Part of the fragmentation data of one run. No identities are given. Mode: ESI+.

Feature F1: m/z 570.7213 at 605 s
{"peaks": [[155.079, 48], [174.074, 122], [203.094, 101], [209.035, 43], [232.115, 86], [247.047, 53], [249.061, 86], [261.132, 39], [307.105, 39], [337.105, 43], [365.148, 53], [389.250, 52], [423.189, 41], [447.294, 39], [505.334, 60], [539.271, 38], [563.378, 54], [570.720, 999]]}

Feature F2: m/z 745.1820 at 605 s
{"peaks": [[117.092, 70], [175.135, 49], [262.254, 241], [263.257, 55], [380.246, 64], [389.252, 61], [409.270, 74], [438.290, 92], [447.292, 92], [467.311, 96], [496.332, 94], [525.352, 66], [544.513, 49], [563.375, 67], [621.422, 72], [679.463, 63], [737.502, 77], [745.182, 999]]}

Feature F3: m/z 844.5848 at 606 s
{"peaks": [[117.092, 46], [157.105, 28], [157.122, 24], [175.133, 32], [186.125, 30], [233.176, 27], [389.253, 47], [447.294, 58], [505.335, 59], [563.379, 55], [564.380, 19], [621.420, 58], [622.423, 23], [679.463, 49], [680.466, 19], [737.501, 41], [795.545, 33], [844.585, 999]]}

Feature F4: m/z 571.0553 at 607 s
{"peaks": [[155.078, 41], [174.073, 103], [175.071, 41], [203.091, 86], [204.094, 48], [209.032, 62], [233.113, 43], [247.046, 62], [249.063, 77], [251.058, 57], [261.138, 47], [307.107, 67], [365.148, 48], [447.294, 75], [505.329, 55], [539.277, 41], [563.384, 87], [571.055, 999]]}

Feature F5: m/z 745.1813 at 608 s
{"peaks": [[117.091, 65], [186.126, 49], [389.251, 61], [409.269, 61], [438.291, 72], [438.790, 49], [447.297, 82], [467.310, 109], [467.810, 59], [496.332, 93], [505.334, 53], [525.351, 87], [554.372, 59], [563.378, 61], [621.417, 63], [679.459, 55], [737.505, 78], [745.183, 999]]}

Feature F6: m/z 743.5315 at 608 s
{"peaks": [[117.091, 720], [175.132, 516], [186.125, 412], [380.250, 541], [389.253, 456], [409.270, 911], [409.770, 453], [438.288, 999], [447.292, 772], [467.310, 588], [496.331, 814], [505.336, 727], [525.352, 500], [554.374, 564], [563.378, 464], [621.414, 592], [679.458, 592], [737.504, 764]]}

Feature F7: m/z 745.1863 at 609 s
{"peaks": [[117.092, 117], [175.135, 60], [186.125, 53], [380.246, 78], [389.253, 77], [409.272, 78], [438.289, 123], [447.292, 75], [467.311, 95], [467.815, 52], [496.332, 115], [505.333, 76], [525.349, 75], [563.379, 76], [621.420, 64], [679.467, 77], [737.503, 86], [745.182, 999]]}

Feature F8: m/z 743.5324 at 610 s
{"peaks": [[117.092, 792], [157.122, 579], [380.250, 634], [389.250, 699], [409.273, 920], [438.291, 827], [438.793, 589], [447.295, 939], [467.314, 999], [467.811, 700], [496.330, 807], [505.337, 655], [525.352, 664], [554.376, 547], [563.378, 666], [621.425, 552], [679.465, 789], [737.505, 719]]}

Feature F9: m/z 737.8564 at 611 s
{"peaks": [[117.092, 881], [157.124, 423], [175.134, 681], [233.175, 499], [380.247, 505], [389.252, 770], [409.269, 672], [438.289, 999], [447.293, 789], [467.310, 889], [467.815, 406], [496.331, 598], [505.333, 656], [525.353, 534], [554.374, 455], [563.375, 513], [621.416, 517], [679.463, 520]]}

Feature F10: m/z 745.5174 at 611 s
{"peaks": [[117.091, 77], [380.247, 94], [389.251, 81], [409.269, 143], [438.290, 176], [447.294, 123], [467.311, 182], [496.333, 131], [496.832, 84], [505.335, 104], [525.355, 121], [525.854, 78], [554.371, 85], [563.377, 83], [621.420, 101], [679.463, 99], [737.500, 132], [745.519, 999]]}

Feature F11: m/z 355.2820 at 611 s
{"peaks": [[105.035, 47], [355.283, 999]]}

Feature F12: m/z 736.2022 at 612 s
{"peaks": [[117.091, 799], [157.122, 495], [175.134, 689], [186.125, 421], [233.176, 689], [380.246, 601], [389.253, 682], [409.269, 792], [438.289, 997], [447.296, 933], [467.313, 999], [496.334, 644], [505.337, 798], [525.350, 454], [554.375, 479], [563.382, 502], [621.422, 499], [679.463, 528]]}

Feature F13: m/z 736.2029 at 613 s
{"peaks": [[117.092, 559], [157.123, 490], [175.134, 656], [233.177, 516], [371.243, 380], [380.249, 475], [389.252, 662], [409.270, 679], [438.289, 773], [438.793, 534], [447.294, 999], [467.310, 882], [496.331, 547], [505.335, 581], [525.353, 551], [563.379, 553], [621.420, 400], [679.461, 500]]}

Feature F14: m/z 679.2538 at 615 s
{"peaks": [[337.106, 437], [338.109, 110], [339.112, 22], [365.137, 999], [366.140, 204], [367.144, 30]]}

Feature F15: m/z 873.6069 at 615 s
{"peaks": [[117.092, 55], [157.104, 37], [157.121, 33], [175.134, 48], [186.125, 46], [233.176, 35], [389.251, 40], [447.294, 76], [505.335, 65], [563.377, 57], [621.420, 75], [622.422, 24], [679.460, 61], [680.463, 28], [737.501, 53], [795.547, 49], [853.587, 32], [873.606, 999]]}

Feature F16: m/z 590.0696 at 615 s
{"peaks": [[155.080, 44], [174.073, 64], [175.072, 29], [203.094, 74], [209.033, 46], [232.117, 54], [247.049, 28], [249.065, 46], [261.137, 30], [307.107, 34], [389.252, 50], [409.264, 44], [447.293, 59], [481.225, 29], [505.334, 58], [539.271, 29], [563.377, 46], [590.069, 999]]}

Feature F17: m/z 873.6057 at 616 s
{"peaks": [[99.081, 32], [117.091, 61], [157.104, 29], [157.122, 30], [175.133, 52], [186.125, 47], [233.177, 30], [389.254, 49], [447.293, 62], [505.336, 69], [563.378, 77], [621.418, 74], [679.463, 74], [737.503, 58], [738.507, 28], [795.547, 46], [853.590, 31], [873.606, 999]]}

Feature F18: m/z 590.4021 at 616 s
{"peaks": [[117.092, 38], [174.075, 54], [175.071, 38], [203.093, 37], [204.094, 30], [232.114, 57], [233.113, 26], [249.063, 39], [261.134, 40], [365.145, 51], [371.246, 27], [389.253, 40], [447.294, 63], [496.330, 27], [505.332, 52], [539.274, 28], [563.376, 57], [590.403, 999]]}

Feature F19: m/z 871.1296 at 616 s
{"peaks": [[99.081, 358], [115.076, 386], [117.092, 977], [157.123, 577], [175.134, 846], [186.125, 718], [215.147, 390], [233.176, 597], [389.252, 560], [447.294, 999], [505.336, 973], [563.377, 924], [621.420, 981], [679.462, 924], [680.466, 359], [737.504, 670], [795.546, 584], [853.589, 458]]}

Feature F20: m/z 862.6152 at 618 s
{"peaks": [[99.080, 289], [115.076, 399], [117.092, 999], [157.105, 250], [157.122, 446], [175.134, 785], [186.125, 369], [233.176, 498], [389.253, 607], [447.292, 739], [505.335, 573], [563.378, 647], [621.421, 516], [679.462, 512], [737.504, 450], [795.544, 319], [859.086, 487], [859.586, 286]]}

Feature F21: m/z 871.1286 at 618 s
{"peaks": [[99.081, 354], [117.092, 912], [157.103, 513], [157.123, 439], [175.133, 999], [186.125, 557], [215.146, 351], [233.175, 464], [389.252, 670], [447.294, 919], [505.338, 840], [563.378, 866], [621.420, 836], [679.462, 735], [680.464, 320], [737.504, 704], [795.545, 462], [853.586, 442]]}

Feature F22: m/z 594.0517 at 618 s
{"peaks": [[174.073, 180], [175.071, 121], [203.094, 215], [209.033, 112], [232.112, 77], [247.049, 118], [249.065, 127], [307.106, 116], [365.148, 99], [423.187, 73], [447.299, 76], [505.333, 101], [539.278, 83], [563.382, 109], [590.402, 261], [590.737, 999], [591.073, 531], [591.409, 187]]}

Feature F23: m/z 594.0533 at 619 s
{"peaks": [[174.072, 209], [175.072, 110], [203.093, 172], [209.031, 154], [232.114, 98], [247.049, 115], [249.064, 201], [307.108, 121], [365.147, 168], [423.189, 127], [447.290, 98], [481.232, 104], [505.337, 103], [563.381, 112], [590.403, 334], [590.738, 999], [591.072, 634], [591.404, 186]]}

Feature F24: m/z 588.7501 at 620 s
{"peaks": [[117.091, 554], [155.078, 372], [174.073, 999], [175.071, 297], [203.092, 934], [204.092, 285], [232.115, 566], [249.062, 411], [261.137, 428], [262.132, 269], [380.249, 254], [389.253, 702], [409.270, 330], [447.294, 631], [467.318, 256], [481.238, 252], [505.333, 442], [563.383, 317]]}

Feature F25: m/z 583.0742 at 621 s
{"peaks": [[117.092, 455], [174.073, 343], [175.134, 264], [233.177, 406], [249.064, 258], [313.203, 429], [371.242, 221], [380.246, 596], [389.252, 727], [409.269, 668], [438.289, 323], [438.789, 409], [447.293, 999], [467.314, 360], [496.336, 286], [505.337, 539], [506.342, 227], [563.375, 525]]}

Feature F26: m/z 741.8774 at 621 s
{"peaks": [[117.092, 837], [175.134, 574], [233.175, 432], [380.247, 845], [389.251, 662], [409.269, 812], [438.289, 963], [438.792, 502], [447.293, 856], [467.310, 999], [496.332, 869], [496.833, 543], [505.339, 641], [525.354, 621], [563.378, 518], [621.420, 584], [679.462, 727], [737.506, 711]]}

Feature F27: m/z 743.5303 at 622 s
{"peaks": [[117.091, 716], [175.133, 589], [380.248, 510], [389.252, 571], [409.268, 696], [438.288, 999], [438.789, 435], [447.293, 831], [467.309, 781], [467.814, 492], [496.332, 763], [505.334, 678], [525.354, 593], [554.375, 404], [563.379, 586], [621.421, 625], [679.460, 626], [737.504, 834]]}

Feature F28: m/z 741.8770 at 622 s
{"peaks": [[117.091, 770], [175.134, 661], [186.125, 540], [380.250, 651], [389.252, 621], [409.268, 870], [438.290, 940], [447.294, 806], [467.312, 999], [467.814, 531], [496.333, 849], [496.833, 504], [505.339, 668], [525.352, 722], [554.375, 632], [563.379, 561], [679.460, 693], [737.506, 736]]}

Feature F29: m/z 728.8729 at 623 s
{"peaks": [[81.032, 206], [87.045, 341], [99.081, 323], [108.087, 803], [115.076, 549], [117.092, 999], [137.107, 444], [157.123, 463], [166.128, 414], [175.134, 799], [186.125, 196], [195.149, 280], [233.176, 356], [389.251, 224], [447.293, 214], [505.338, 240], [621.422, 250], [679.458, 183]]}

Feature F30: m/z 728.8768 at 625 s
{"peaks": [[87.045, 496], [99.082, 330], [108.086, 882], [115.076, 510], [117.092, 953], [137.107, 554], [157.122, 541], [166.128, 558], [175.134, 999], [186.125, 298], [195.151, 330], [233.175, 731], [389.254, 291], [447.293, 357], [505.334, 334], [563.379, 320], [621.418, 248], [679.463, 280]]}

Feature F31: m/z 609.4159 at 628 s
{"peaks": [[155.080, 42], [174.073, 87], [175.131, 31], [203.092, 52], [204.091, 34], [232.114, 47], [247.048, 33], [249.065, 43], [261.135, 42], [313.201, 45], [365.148, 31], [389.252, 69], [409.266, 38], [447.298, 85], [505.334, 63], [539.270, 30], [563.372, 55], [609.415, 999]]}

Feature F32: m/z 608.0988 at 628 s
{"peaks": [[117.091, 589], [155.079, 596], [174.073, 768], [175.134, 426], [203.093, 776], [204.090, 328], [232.115, 999], [233.113, 362], [249.062, 333], [261.136, 478], [365.144, 376], [389.257, 596], [409.268, 603], [438.290, 472], [447.294, 719], [467.311, 410], [505.337, 575], [563.381, 477]]}

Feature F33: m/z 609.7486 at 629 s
{"peaks": [[117.092, 43], [174.072, 79], [203.094, 84], [232.114, 50], [249.064, 58], [261.134, 40], [307.107, 38], [331.212, 34], [365.149, 48], [389.250, 65], [409.268, 39], [438.287, 45], [447.294, 99], [467.310, 42], [505.336, 77], [539.274, 38], [563.374, 70], [609.750, 999]]}

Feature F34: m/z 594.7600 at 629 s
{"peaks": [[87.045, 511], [99.081, 276], [108.087, 870], [115.076, 526], [117.092, 999], [137.107, 370], [157.123, 490], [166.129, 285], [175.134, 641], [186.126, 289], [195.151, 163], [233.176, 363], [331.215, 164], [389.252, 337], [429.280, 174], [447.298, 480], [505.335, 384], [563.375, 235]]}

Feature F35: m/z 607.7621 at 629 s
{"peaks": [[117.091, 584], [155.079, 611], [174.073, 703], [203.093, 999], [232.114, 569], [249.067, 307], [261.136, 487], [331.211, 404], [365.144, 325], [380.248, 476], [389.253, 786], [409.268, 574], [438.289, 619], [447.295, 904], [467.310, 428], [496.335, 306], [505.337, 762], [563.379, 500]]}

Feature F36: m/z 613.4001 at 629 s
{"peaks": [[174.072, 160], [203.094, 163], [209.033, 121], [232.114, 118], [247.050, 126], [249.064, 120], [261.134, 91], [307.104, 104], [365.147, 112], [423.190, 89], [447.291, 108], [481.232, 84], [505.334, 102], [563.380, 142], [609.750, 453], [610.083, 999], [610.418, 542], [610.752, 141]]}

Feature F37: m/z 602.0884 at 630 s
{"peaks": [[87.045, 237], [115.077, 362], [117.092, 589], [157.105, 300], [174.072, 228], [175.134, 420], [313.201, 339], [331.209, 262], [371.242, 269], [380.249, 442], [389.253, 819], [409.270, 674], [438.288, 454], [447.294, 999], [467.311, 475], [496.331, 322], [505.337, 893], [563.379, 361]]}

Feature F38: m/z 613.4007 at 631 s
{"peaks": [[174.073, 172], [203.094, 115], [209.032, 111], [232.116, 117], [247.048, 102], [249.062, 120], [251.060, 71], [307.105, 107], [365.147, 92], [423.190, 87], [447.293, 77], [481.227, 71], [505.337, 77], [563.376, 103], [609.751, 423], [610.084, 999], [610.418, 633], [610.751, 204]]}

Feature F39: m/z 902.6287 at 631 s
{"peaks": [[99.082, 46], [117.092, 78], [157.104, 37], [157.123, 48], [175.133, 50], [186.124, 52], [233.175, 39], [389.252, 61], [447.294, 74], [505.336, 76], [563.378, 69], [621.419, 67], [679.460, 80], [680.465, 35], [737.502, 75], [795.543, 57], [853.586, 37], [902.628, 999]]}

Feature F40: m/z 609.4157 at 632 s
{"peaks": [[117.091, 36], [174.073, 53], [175.133, 35], [203.092, 47], [232.114, 53], [249.064, 35], [313.197, 25], [331.209, 33], [365.146, 28], [380.246, 24], [389.254, 55], [409.267, 34], [438.291, 32], [447.293, 90], [496.334, 28], [505.336, 64], [563.376, 51], [609.416, 999]]}

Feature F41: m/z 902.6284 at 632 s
{"peaks": [[99.081, 33], [117.092, 64], [157.104, 35], [157.122, 39], [175.134, 51], [186.125, 53], [215.147, 36], [233.176, 29], [389.255, 61], [447.295, 69], [505.334, 79], [563.377, 84], [621.421, 91], [679.464, 76], [737.502, 78], [795.550, 57], [853.587, 31], [902.627, 999]]}

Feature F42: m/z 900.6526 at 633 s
{"peaks": [[99.081, 410], [117.092, 926], [157.123, 716], [175.133, 999], [186.125, 523], [215.146, 372], [233.177, 600], [389.252, 614], [447.294, 909], [505.336, 843], [563.377, 940], [621.418, 895], [622.424, 409], [679.464, 978], [680.461, 390], [737.502, 951], [795.549, 714], [853.587, 453]]}

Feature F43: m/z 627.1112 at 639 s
{"peaks": [[117.091, 506], [157.104, 260], [174.074, 261], [215.147, 269], [232.115, 330], [313.200, 277], [380.247, 278], [389.252, 382], [409.268, 340], [438.288, 359], [447.292, 992], [467.315, 345], [496.332, 278], [505.338, 705], [563.380, 655], [621.418, 602], [622.420, 344], [624.033, 999]]}

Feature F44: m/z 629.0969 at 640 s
{"peaks": [[115.075, 40], [117.091, 52], [232.115, 37], [313.198, 32], [331.212, 31], [380.246, 52], [389.252, 89], [409.268, 44], [438.291, 31], [447.292, 86], [448.296, 30], [467.309, 51], [496.833, 30], [505.337, 91], [563.375, 69], [621.420, 93], [622.422, 35], [629.098, 999]]}

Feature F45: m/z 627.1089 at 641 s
{"peaks": [[115.075, 267], [117.092, 517], [155.080, 297], [174.072, 377], [175.133, 358], [232.115, 497], [351.223, 350], [389.253, 622], [409.270, 406], [409.769, 284], [438.289, 380], [447.293, 999], [467.311, 521], [496.335, 380], [505.336, 776], [563.379, 754], [621.420, 675], [624.033, 638]]}

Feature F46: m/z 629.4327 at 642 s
{"peaks": [[117.091, 100], [175.134, 52], [203.095, 57], [249.065, 62], [313.199, 54], [351.229, 58], [380.246, 74], [389.252, 150], [409.269, 70], [438.289, 74], [447.294, 186], [467.311, 73], [496.334, 60], [505.336, 132], [563.379, 144], [564.376, 54], [621.419, 155], [629.432, 999]]}

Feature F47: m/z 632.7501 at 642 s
{"peaks": [[174.073, 114], [175.069, 55], [203.094, 98], [209.033, 60], [247.048, 55], [249.063, 98], [305.091, 59], [307.106, 73], [365.146, 68], [505.336, 58], [563.381, 87], [621.420, 91], [628.767, 64], [629.098, 470], [629.432, 999], [629.768, 570], [630.099, 160], [630.440, 78]]}

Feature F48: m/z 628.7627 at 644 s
{"peaks": [[117.092, 42], [174.074, 28], [175.134, 33], [203.093, 39], [232.114, 29], [313.200, 31], [351.226, 29], [380.250, 32], [389.253, 68], [409.268, 46], [438.291, 48], [447.294, 78], [467.311, 39], [496.335, 35], [505.336, 65], [563.381, 79], [621.420, 71], [628.763, 999]]}

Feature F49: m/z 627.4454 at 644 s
{"peaks": [[117.091, 606], [174.073, 396], [175.133, 356], [186.125, 363], [203.095, 359], [232.115, 363], [313.200, 344], [380.247, 481], [389.253, 844], [409.270, 552], [438.290, 587], [447.295, 999], [467.312, 446], [505.334, 792], [563.379, 854], [621.418, 688], [622.424, 343], [624.039, 381]]}

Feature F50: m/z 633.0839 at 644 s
{"peaks": [[174.072, 302], [203.095, 176], [232.116, 154], [247.050, 105], [249.064, 166], [261.134, 121], [307.105, 139], [365.148, 141], [423.188, 112], [481.234, 121], [539.273, 106], [563.379, 186], [621.419, 183], [629.099, 131], [629.432, 999], [629.766, 874], [630.100, 420], [630.435, 110]]}

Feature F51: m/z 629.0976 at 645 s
{"peaks": [[117.093, 53], [174.073, 43], [175.134, 36], [203.094, 39], [232.115, 43], [313.200, 32], [331.211, 30], [380.247, 44], [389.252, 72], [409.269, 55], [438.290, 54], [447.293, 99], [467.312, 47], [496.334, 40], [505.337, 80], [563.378, 69], [621.421, 80], [629.097, 999]]}

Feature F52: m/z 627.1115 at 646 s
{"peaks": [[117.092, 492], [157.105, 339], [175.133, 429], [203.094, 338], [232.115, 442], [371.241, 324], [380.249, 344], [389.252, 638], [409.270, 630], [438.290, 530], [447.296, 999], [467.310, 471], [467.814, 379], [496.332, 399], [505.334, 865], [563.377, 759], [621.420, 727], [624.035, 423]]}

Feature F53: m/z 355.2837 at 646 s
{"peaks": [[105.033, 123], [355.281, 999]]}

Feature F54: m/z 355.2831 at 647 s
{"peaks": [[105.033, 102], [115.965, 54], [149.061, 90], [355.283, 999]]}

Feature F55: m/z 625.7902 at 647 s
{"peaks": [[117.092, 171], [157.105, 101], [175.134, 116], [331.210, 97], [380.248, 148], [389.251, 216], [409.268, 165], [438.289, 176], [447.293, 319], [467.310, 147], [467.812, 115], [505.336, 207], [540.004, 98], [563.378, 211], [621.419, 245], [622.031, 466], [623.032, 999], [624.036, 182]]}

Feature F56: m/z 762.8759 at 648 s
{"peaks": [[117.092, 667], [157.122, 507], [175.133, 627], [380.247, 508], [389.252, 672], [409.268, 503], [438.290, 999], [447.291, 692], [467.312, 544], [467.815, 482], [496.331, 519], [505.337, 982], [525.352, 458], [554.377, 545], [563.372, 532], [621.420, 582], [679.460, 664], [737.503, 626]]}

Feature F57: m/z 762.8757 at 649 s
{"peaks": [[99.081, 503], [117.092, 837], [157.123, 532], [175.134, 746], [389.253, 698], [409.269, 694], [438.289, 999], [447.296, 719], [467.311, 747], [496.326, 488], [496.835, 743], [505.335, 683], [525.351, 772], [554.372, 540], [563.378, 625], [621.417, 605], [679.459, 559], [737.504, 913]]}

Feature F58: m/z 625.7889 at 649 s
{"peaks": [[117.092, 156], [175.133, 118], [331.211, 113], [380.249, 161], [389.251, 205], [409.268, 176], [438.288, 125], [447.295, 306], [467.310, 131], [496.331, 150], [505.337, 167], [540.004, 114], [541.008, 89], [563.376, 177], [621.421, 219], [622.029, 598], [623.034, 999], [624.035, 191]]}

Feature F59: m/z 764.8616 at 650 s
{"peaks": [[117.092, 129], [175.133, 109], [389.253, 141], [409.272, 161], [438.291, 216], [447.296, 169], [467.310, 186], [467.815, 147], [496.333, 184], [505.335, 164], [525.351, 161], [525.856, 110], [554.377, 104], [563.379, 101], [621.423, 130], [679.463, 138], [737.503, 166], [764.864, 999]]}

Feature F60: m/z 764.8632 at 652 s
{"peaks": [[117.092, 126], [175.135, 133], [380.248, 120], [389.253, 134], [409.269, 214], [438.290, 246], [447.294, 152], [467.313, 210], [467.813, 131], [496.334, 135], [496.832, 165], [505.338, 146], [525.352, 188], [554.374, 123], [621.421, 134], [679.460, 131], [737.503, 160], [764.865, 999]]}

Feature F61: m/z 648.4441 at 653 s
{"peaks": [[117.092, 54], [175.134, 38], [186.124, 43], [213.930, 43], [231.943, 54], [313.202, 46], [337.105, 440], [338.109, 66], [389.250, 38], [409.276, 48], [438.290, 65], [447.293, 99], [467.311, 65], [496.334, 39], [505.332, 87], [563.380, 73], [621.417, 77], [648.444, 999]]}

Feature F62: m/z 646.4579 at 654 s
{"peaks": [[115.078, 295], [115.965, 330], [117.091, 344], [186.125, 357], [213.932, 337], [231.944, 638], [233.176, 357], [337.105, 999], [380.247, 314], [389.254, 484], [409.270, 544], [438.288, 575], [447.294, 579], [467.314, 383], [496.335, 460], [505.339, 649], [563.376, 655], [621.422, 456]]}

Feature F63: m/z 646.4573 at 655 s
{"peaks": [[117.092, 655], [174.073, 307], [175.134, 337], [186.125, 320], [231.943, 400], [233.177, 305], [337.106, 999], [380.247, 581], [389.250, 821], [409.268, 553], [438.288, 515], [447.294, 969], [467.309, 448], [467.814, 330], [496.332, 390], [505.336, 814], [563.377, 686], [621.421, 778]]}

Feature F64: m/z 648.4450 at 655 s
{"peaks": [[117.091, 50], [175.133, 48], [231.943, 45], [337.105, 217], [338.105, 34], [371.240, 34], [380.246, 62], [389.252, 73], [409.271, 70], [438.290, 69], [447.294, 92], [467.310, 51], [496.330, 46], [505.335, 88], [563.378, 63], [621.416, 81], [622.422, 33], [648.445, 999]]}

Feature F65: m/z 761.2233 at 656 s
{"peaks": [[117.092, 986], [175.133, 720], [380.247, 707], [389.251, 560], [409.266, 899], [438.289, 999], [447.294, 877], [467.311, 792], [467.814, 533], [496.331, 740], [496.833, 548], [505.334, 858], [525.353, 718], [554.373, 540], [563.378, 592], [621.420, 597], [679.462, 723], [737.504, 807]]}

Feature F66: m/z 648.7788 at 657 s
{"peaks": [[117.092, 84], [157.120, 50], [331.209, 51], [337.106, 236], [380.249, 62], [389.253, 140], [409.267, 111], [409.771, 55], [438.290, 114], [438.791, 55], [447.293, 151], [467.311, 86], [496.332, 65], [505.337, 126], [525.355, 64], [563.377, 130], [621.421, 127], [648.779, 999]]}

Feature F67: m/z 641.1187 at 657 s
{"peaks": [[99.081, 311], [108.086, 267], [117.092, 555], [175.134, 344], [186.125, 283], [313.199, 267], [371.242, 290], [380.248, 536], [389.253, 585], [409.267, 392], [409.772, 266], [438.291, 641], [447.293, 999], [467.310, 500], [496.331, 308], [505.337, 632], [563.376, 501], [621.416, 481]]}

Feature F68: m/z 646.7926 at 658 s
{"peaks": [[117.091, 540], [175.134, 430], [186.126, 328], [337.104, 475], [351.227, 303], [380.248, 394], [389.251, 724], [409.267, 521], [409.770, 297], [438.290, 647], [447.294, 999], [467.310, 545], [467.813, 313], [496.332, 447], [505.335, 814], [525.352, 317], [563.379, 772], [621.421, 722]]}

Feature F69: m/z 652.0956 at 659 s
{"peaks": [[174.073, 78], [203.094, 60], [232.116, 59], [249.062, 42], [261.136, 45], [307.103, 46], [337.107, 293], [365.146, 47], [423.189, 46], [505.335, 42], [563.378, 44], [621.424, 53], [648.109, 64], [648.446, 698], [648.778, 999], [649.115, 556], [649.448, 181], [649.785, 61]]}

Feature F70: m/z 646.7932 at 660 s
{"peaks": [[117.091, 637], [175.134, 412], [232.113, 264], [313.199, 269], [331.211, 254], [337.107, 343], [351.226, 346], [380.249, 344], [389.253, 664], [409.270, 584], [438.289, 549], [447.295, 999], [467.311, 458], [496.334, 316], [505.337, 625], [525.353, 294], [563.379, 631], [621.422, 705]]}

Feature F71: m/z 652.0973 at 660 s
{"peaks": [[174.073, 68], [203.094, 63], [209.033, 50], [232.115, 59], [249.064, 79], [261.136, 56], [337.106, 287], [338.110, 67], [365.148, 54], [423.191, 54], [563.380, 54], [621.419, 51], [648.111, 50], [648.446, 782], [648.780, 999], [649.113, 531], [649.448, 182], [649.787, 65]]}

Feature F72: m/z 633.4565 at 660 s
{"peaks": [[81.031, 147], [87.045, 464], [99.082, 385], [108.087, 999], [115.076, 402], [117.092, 731], [137.108, 602], [157.123, 812], [166.128, 260], [175.133, 929], [176.137, 150], [195.149, 206], [233.174, 292], [389.251, 329], [447.292, 470], [505.334, 372], [563.376, 461], [621.421, 243]]}

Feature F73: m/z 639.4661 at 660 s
{"peaks": [[117.092, 563], [175.134, 379], [186.125, 264], [233.176, 332], [313.200, 304], [380.248, 467], [389.253, 693], [409.269, 743], [438.291, 747], [438.790, 344], [447.294, 999], [467.309, 665], [496.331, 446], [505.337, 706], [525.353, 272], [554.377, 263], [563.375, 535], [621.423, 367]]}

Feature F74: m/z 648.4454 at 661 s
{"peaks": [[117.092, 45], [174.073, 34], [175.134, 39], [232.116, 32], [337.106, 87], [380.248, 42], [389.253, 72], [409.270, 54], [438.291, 61], [447.295, 88], [467.311, 65], [467.816, 36], [496.334, 39], [505.336, 67], [563.378, 66], [621.420, 86], [622.424, 33], [648.445, 999]]}

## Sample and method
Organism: Homo sapiens
MS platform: maXis
Study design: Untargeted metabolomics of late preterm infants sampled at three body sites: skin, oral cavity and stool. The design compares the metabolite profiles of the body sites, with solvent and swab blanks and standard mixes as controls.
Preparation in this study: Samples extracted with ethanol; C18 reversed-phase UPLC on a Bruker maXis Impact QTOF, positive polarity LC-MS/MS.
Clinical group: healthy late preterm infant
Material: oral cavity swab
Method: C18 RP-UPLC maXis Impact positive mode
MassIVE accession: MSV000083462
